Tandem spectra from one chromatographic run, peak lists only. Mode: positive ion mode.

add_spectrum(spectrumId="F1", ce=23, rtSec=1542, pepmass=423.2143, mzs=np.array([82.086,180.082,195.842,197.946,201.002,343.396,402.906,423.214]), intensities=np.array([5,6,6,5,5,6,6,100]))

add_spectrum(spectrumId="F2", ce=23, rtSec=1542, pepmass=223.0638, mzs=np.array([56.491,64.040,69.319,71.578,80.657,95.372,99.360,115.219,132.433,223.064]), intensities=np.array([16,14,15,12,15,15,14,13,13,100]))

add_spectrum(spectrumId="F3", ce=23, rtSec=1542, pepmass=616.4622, mzs=np.array([101.120,174.055,202.089,543.279]), intensities=np.array([55,49,100,56]))

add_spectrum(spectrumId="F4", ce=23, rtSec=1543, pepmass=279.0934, mzs=np.array([66.073,72.904,144.069,228.963,279.093]), intensities=np.array([6,6,6,7,100]))

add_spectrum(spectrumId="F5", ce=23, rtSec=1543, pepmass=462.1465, mzs=np.array([63.917,83.904,92.929,102.087,111.856,228.966,231.881,400.933,425.444]), intensities=np.array([19,21,19,19,21,100,20,19,27]))

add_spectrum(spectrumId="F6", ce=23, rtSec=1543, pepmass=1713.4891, mzs=np.array([202.224,315.259,429.302,445.956,527.825]), intensities=np.array([86,97,100,87,100]))

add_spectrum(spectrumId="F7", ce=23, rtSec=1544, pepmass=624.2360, mzs=np.array([171.110,202.089,338.941,357.955,422.228]), intensities=np.array([44,100,52,48,51]))

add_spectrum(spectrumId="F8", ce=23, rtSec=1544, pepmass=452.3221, mzs=np.array([50.130,64.527,82.063,105.587,109.069,158.306,178.262,343.239]), intensities=np.array([86,96,93,100,84,92,75,86]))

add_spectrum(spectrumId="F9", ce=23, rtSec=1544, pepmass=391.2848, mzs=np.array([60.133,67.498,70.973,111.983,117.588,145.314,165.411,181.522,191.248,206.292,219.450,303.605]), intensities=np.array([91,85,83,99,86,100,97,95,99,91,94,93]))

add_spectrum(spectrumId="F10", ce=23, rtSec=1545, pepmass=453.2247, mzs=np.array([88.978,125.064,228.969,307.192,453.225]), intensities=np.array([35,31,47,34,100]))

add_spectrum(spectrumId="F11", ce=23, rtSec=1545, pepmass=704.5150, mzs=np.array([84.465,87.555,88.978,90.660,100.804,121.516,184.561,189.651,202.089,292.565,316.100]), intensities=np.array([56,74,66,65,62,56,62,63,100,53,57]))

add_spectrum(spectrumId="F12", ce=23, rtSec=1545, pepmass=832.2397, mzs=np.array([167.144,183.163,202.089,226.251,281.051,292.703,299.061,341.020,355.070,359.028,409.801,415.036,828.069]), intensities=np.array([8,9,15,8,16,8,27,10,100,10,9,18,9]))

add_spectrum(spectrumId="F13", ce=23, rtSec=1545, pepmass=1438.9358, mzs=np.array([202.078,621.877,832.714,866.653,905.989,1281.967]), intensities=np.array([100,16,18,15,22,19]))

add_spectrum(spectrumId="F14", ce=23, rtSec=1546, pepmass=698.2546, mzs=np.array([88.978,202.078,295.102,620.140]), intensities=np.array([17,100,22,20]))

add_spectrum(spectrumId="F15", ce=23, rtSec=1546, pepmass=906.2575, mzs=np.array([132.987,187.212,198.015,202.078,281.048,355.071,398.787,429.090,620.190,643.390]), intensities=np.array([19,26,20,100,22,35,19,32,20,19]))

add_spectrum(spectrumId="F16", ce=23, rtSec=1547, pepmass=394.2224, mzs=np.array([88.978,90.071,106.127,162.011,180.996,202.078,221.118,243.029,259.854,350.817,374.211]), intensities=np.array([27,18,18,19,17,100,16,20,18,18,19]))

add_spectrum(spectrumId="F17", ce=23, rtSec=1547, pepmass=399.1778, mzs=np.array([63.040,73.975,176.125,201.852,202.078,232.289,286.772,399.178]), intensities=np.array([2,2,2,2,12,2,2,100]))

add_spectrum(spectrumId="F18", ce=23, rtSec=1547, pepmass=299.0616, mzs=np.array([174.206,202.078,225.128,228.970]), intensities=np.array([13,100,22,18]))

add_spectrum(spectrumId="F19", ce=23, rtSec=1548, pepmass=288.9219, mzs=np.array([50.064,50.987,90.977,115.846,202.078]), intensities=np.array([19,19,30,18,100]))

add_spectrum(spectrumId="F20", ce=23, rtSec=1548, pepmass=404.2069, mzs=np.array([77.082,88.978,144.079,193.196,202.078,219.919,281.188,283.117,304.333,344.380,370.218]), intensities=np.array([15,17,16,18,100,16,17,16,16,16,15]))

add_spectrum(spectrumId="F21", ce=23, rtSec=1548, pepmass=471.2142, mzs=np.array([77.010,91.062,114.884,202.077,306.899,372.044,461.998,471.214]), intensities=np.array([12,12,13,62,13,14,14,100]))

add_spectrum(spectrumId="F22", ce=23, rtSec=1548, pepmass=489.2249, mzs=np.array([68.910,70.097,92.905,118.043,189.855,230.908,489.225]), intensities=np.array([6,6,6,7,6,7,100]))

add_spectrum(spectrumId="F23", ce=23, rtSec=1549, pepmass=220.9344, mzs=np.array([90.977,193.973]), intensities=np.array([100,22]))

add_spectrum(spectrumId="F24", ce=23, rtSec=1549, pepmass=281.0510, mzs=np.array([228.959,228.972,281.052]), intensities=np.array([43,48,100]))

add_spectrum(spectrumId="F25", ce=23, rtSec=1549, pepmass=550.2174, mzs=np.array([63.273,104.662,145.246,300.912,415.123]), intensities=np.array([85,95,94,91,100]))

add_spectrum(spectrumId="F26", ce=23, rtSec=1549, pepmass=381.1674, mzs=np.array([88.978,113.093,125.998,381.167]), intensities=np.array([7,6,6,100]))

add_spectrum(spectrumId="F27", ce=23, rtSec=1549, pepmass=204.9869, mzs=np.array([88.978,204.987]), intensities=np.array([27,100]))

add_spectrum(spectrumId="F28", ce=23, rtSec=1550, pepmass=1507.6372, mzs=np.array([179.523,180.560,275.415,320.277,320.304,736.681,825.035,1123.354,1138.857,1358.446]), intensities=np.array([70,67,80,72,81,89,75,82,100,84]))

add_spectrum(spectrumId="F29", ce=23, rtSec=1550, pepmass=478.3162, mzs=np.array([51.954,69.089,88.104,110.977,228.962,228.974,239.042,320.767,338.016,435.999]), intensities=np.array([69,71,81,73,100,93,72,73,75,80]))

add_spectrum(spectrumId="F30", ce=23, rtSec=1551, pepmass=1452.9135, mzs=np.array([189.996,223.755,228.959,228.974,262.153,475.002,536.528,613.706,675.415]), intensities=np.array([35,32,100,66,32,37,36,37,34]))

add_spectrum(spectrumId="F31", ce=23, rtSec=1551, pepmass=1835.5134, mzs=np.array([222.502,322.323,338.523,406.728,419.836,774.709,1156.791]), intensities=np.array([79,72,78,79,100,79,79]))

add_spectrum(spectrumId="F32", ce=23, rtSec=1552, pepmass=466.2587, mzs=np.array([76.937,94.902,405.056,408.711]), intensities=np.array([100,100,94,96]))

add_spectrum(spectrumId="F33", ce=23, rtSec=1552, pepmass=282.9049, mzs=np.array([50.539,52.503,54.657,59.447,76.321,81.812,106.444,155.410,186.977,216.585,254.062]), intensities=np.array([96,78,70,80,100,73,77,86,86,74,80]))

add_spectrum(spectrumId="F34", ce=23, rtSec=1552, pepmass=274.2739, mzs=np.array([58.039,100.873,163.080,166.035,197.211,228.966,274.274]), intensities=np.array([4,4,4,5,5,28,100]))

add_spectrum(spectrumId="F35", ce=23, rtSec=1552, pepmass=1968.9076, mzs=np.array([154.741,158.906,204.747,304.501,305.663,337.649,339.127,430.443,549.185,559.191,684.218]), intensities=np.array([71,91,84,75,82,100,95,86,82,76,80]))

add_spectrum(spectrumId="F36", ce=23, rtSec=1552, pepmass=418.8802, mzs=np.array([57.000,156.090,202.089,316.202]), intensities=np.array([68,50,100,54]))

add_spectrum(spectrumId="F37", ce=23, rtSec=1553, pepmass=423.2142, mzs=np.array([90.993,128.117,190.953,214.783,265.916,423.214]), intensities=np.array([5,6,5,4,5,100]))

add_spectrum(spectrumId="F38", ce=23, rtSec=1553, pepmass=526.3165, mzs=np.array([228.967,425.671,461.024,488.196]), intensities=np.array([100,85,96,90]))

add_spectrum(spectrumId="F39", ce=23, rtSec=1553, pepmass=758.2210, mzs=np.array([98.953,133.935,143.065,149.045,221.085,225.044,239.096,281.051,299.062,341.016,355.069,359.029,415.037,429.088,503.108,758.226]), intensities=np.array([6,6,6,8,19,15,16,38,100,13,54,48,50,70,54,8]))

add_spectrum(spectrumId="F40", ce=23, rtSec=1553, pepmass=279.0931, mzs=np.array([69.999,87.951,228.958,228.973,279.093]), intensities=np.array([5,6,10,16,100]))

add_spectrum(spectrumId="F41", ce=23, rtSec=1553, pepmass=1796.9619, mzs=np.array([164.881,171.331,175.859,192.899,201.187,202.089,206.971,224.663,228.963,236.873,259.719,269.688,300.762,500.353,567.255,726.117,805.860,882.804,1060.403,1067.359,1439.245,1551.014,1697.669]), intensities=np.array([51,57,71,52,53,100,49,54,79,62,49,62,51,70,55,51,55,54,53,52,55,58,56]))

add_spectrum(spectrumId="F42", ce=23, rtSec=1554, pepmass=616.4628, mzs=np.array([133.086,138.002,143.943,198.789,228.966,241.196,252.771,295.213,295.302,350.707,446.494]), intensities=np.array([68,60,58,70,100,58,62,58,60,56,71]))

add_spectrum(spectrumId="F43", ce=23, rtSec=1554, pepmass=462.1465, mzs=np.array([51.966,202.089,245.795,286.999,316.234,331.695,358.850,418.251]), intensities=np.array([56,100,56,56,51,49,58,49]))

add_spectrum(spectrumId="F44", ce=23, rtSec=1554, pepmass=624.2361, mzs=np.array([86.863,174.198,293.782,337.054,337.127,587.833]), intensities=np.array([72,75,75,100,83,82]))

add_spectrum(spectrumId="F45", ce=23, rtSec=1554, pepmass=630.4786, mzs=np.array([72.918,87.914,285.116,290.075,464.183,529.270]), intensities=np.array([95,85,100,87,94,98]))

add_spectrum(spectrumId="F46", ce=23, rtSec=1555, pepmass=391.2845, mzs=np.array([80.043,88.979,181.121,228.970,328.402]), intensities=np.array([83,100,83,93,81]))

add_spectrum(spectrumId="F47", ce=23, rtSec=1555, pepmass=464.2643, mzs=np.array([52.041,98.904,160.006,209.925,306.286]), intensities=np.array([100,77,85,87,76]))

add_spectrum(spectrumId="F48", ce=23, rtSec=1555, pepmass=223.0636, mzs=np.array([56.301,57.275,65.509,71.255,82.429,91.577,96.746,145.393,164.641,177.663,177.806,223.064]), intensities=np.array([12,11,13,12,13,13,14,14,14,14,12,100]))

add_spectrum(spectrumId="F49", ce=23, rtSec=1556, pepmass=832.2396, mzs=np.array([125.013,221.084,239.096,243.068,259.969,281.052,287.194,299.062,336.846,355.070,359.029,415.038,429.089,624.416,715.681]), intensities=np.array([8,12,12,7,9,17,8,40,7,100,18,14,18,10,9]))

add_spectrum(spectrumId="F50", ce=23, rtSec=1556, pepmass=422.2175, mzs=np.array([63.962,64.887,88.978,99.908,112.879,170.137,200.212,202.089,228.969,281.740,312.792,339.152,360.310]), intensities=np.array([22,24,29,24,22,21,23,36,100,20,19,20,23]))

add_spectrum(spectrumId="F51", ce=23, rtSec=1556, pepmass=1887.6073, mzs=np.array([172.292,195.279,207.002,228.974,247.148,266.430,311.906,439.239,531.668,548.950,990.528,1109.079,1268.558,1326.148]), intensities=np.array([80,76,75,100,87,73,94,86,92,80,87,92,85,82]))

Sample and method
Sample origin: Homo sapiens
Instrument: Thermo Orbitrap Exploris 240
Preparation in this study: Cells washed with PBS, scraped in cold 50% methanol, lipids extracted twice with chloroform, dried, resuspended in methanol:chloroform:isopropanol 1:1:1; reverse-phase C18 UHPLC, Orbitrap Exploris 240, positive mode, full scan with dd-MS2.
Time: 48 hours post infection
Strain: HFF-hTERT fibroblasts
Treatment: HCMV infection (TB40/E-GFP)
Material: cultured fibroblast cells
This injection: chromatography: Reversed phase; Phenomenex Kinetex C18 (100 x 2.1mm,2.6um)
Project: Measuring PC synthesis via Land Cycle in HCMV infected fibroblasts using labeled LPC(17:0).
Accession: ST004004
